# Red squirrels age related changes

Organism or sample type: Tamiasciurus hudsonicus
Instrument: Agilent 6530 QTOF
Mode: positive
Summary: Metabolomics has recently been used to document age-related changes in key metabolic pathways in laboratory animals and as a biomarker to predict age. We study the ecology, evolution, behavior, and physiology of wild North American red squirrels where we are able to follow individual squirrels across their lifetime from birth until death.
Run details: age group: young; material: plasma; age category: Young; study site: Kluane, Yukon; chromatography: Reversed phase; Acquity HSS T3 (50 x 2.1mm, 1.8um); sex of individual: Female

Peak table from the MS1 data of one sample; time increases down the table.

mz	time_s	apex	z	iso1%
790.632	1596	4.5e3	-	-
835.666	1598	3.8e3	1	61
426.319	1598	3.1e3	2	69
813.685	1598	1.7e4	1	53
686.569	1598	3.3e3	-	-
715.587	1598	3.0e3	1	55
147.953	1598	2.9e3	-	-
667.528	1599	8.6e3	-	-
605.477	1599	5.7e3	1	39
815.687	1600	2.9e3	1	40
142.990	1601	5.4e3	-	-
877.742	1602	4.6e3	-	-
668.533	1602	4.5e3	-	-
900.717	1603	7.8e3	-	-
717.552	1603	2.8e3	-	-
897.753	1604	4.5e3	-	-
691.617	1604	3.0e3	-	-
896.769	1604	4.6e3	-	-
787.613	1605	2.9e3	-	-
577.519	1608	4.2e3	1	50
185.988	1608	3.0e3	-	-
816.649	1610	6.9e3	-	-
899.712	1610	1.2e4	-	-
370.355	1610	5.7e3	-	-
817.652	1611	4.6e3	-	-
667.529	1614	1.8e4	1	45
369.352	1615	1.8e4	-	-
690.616	1616	4.4e3	-	-
147.954	1617	3.0e3	-	-
697.581	1618	8.8e3	1	21
182.969	1620	5.9e3	-	-
758.570	1621	3.6e3	-	-
904.775	1621	4.8e3	-	-
758.223	1625	3.8e3	1	75
763.179	1625	3.3e3	-	-
339.289	1626	3.0e3	1	21
638.573	1626	9.4e3	1	42
603.535	1627	1.2e4	1	47
666.603	1627	5.9e3	-	-
330.250	1627	4.6e3	2	44
693.544	1628	6.1e3	1	47
667.534	1628	6.6e3	1	48
904.790	1631	4.9e3	-	-
810.598	1631	3.5e3	1	50
801.681	1631	2.9e3	1	61
809.573	1632	4.0e3	-	-
866.678	1640	4.7e3	-	-
867.682	1642	3.0e3	-	-
182.972	1644	5.9e3	-	-
877.749	1644	7.7e3	-	-
842.664	1648	8.0e3	1	56
905.809	1650	3.5e3	-	-
865.726	1652	2.9e3	-	-
878.744	1653	4.6e3	-	-
644.595	1656	3.6e3	1	52
877.761	1659	7.2e3	-	-
185.988	1659	3.1e3	-	-
876.800	1666	6.1e3	-	-
205.987	1670	2.9e3	-	-
907.773	1672	1.4e4	-	-
376.313	1672	3.5e3	-	-
883.764	1674	1.5e4	-	-
619.526	1683	4.2e3	1	45
619.531	1684	4.0e3	1	47
885.682	1685	3.2e3	-	-
908.776	1689	8.9e3	-	-
885.691	1692	4.6e3	-	-
158.999	1696	3.8e3	-	-
634.510	1699	4.5e3	1	30
633.507	1700	1.1e4	-	-
898.782	1706	7.3e3	1	67
927.808	1707	3.8e3	-	-
886.682	1708	3.8e3	-	-
645.546	1708	8.2e3	1	50
847.586	1710	1.3e4	1	60
954.767	1712	2.8e3	-	-
885.681	1713	5.3e3	-	-
182.972	1714	5.6e3	-	-
930.774	1715	3.5e3	-	-
926.813	1719	5.1e3	-	-
167.069	1719	3.6e3	-	-
919.724	1721	3.3e3	-	-
659.523	1726	5.7e3	1	41
671.566	1730	4.7e3	1	36
927.787	1742	3.3e3	-	-
949.729	1752	6.0e3	1	75
926.770	1756	3.0e3	-	-
158.999	1757	3.4e3	-	-
681.558	1771	3.5e3	1	55
883.770	1775	4.5e3	-	-
895.686	1776	4.7e3	1	66
143.031	1778	4.9e3	-	-
719.577	1779	3.7e3	-	-
305.019	1791	2.8e3	-	-
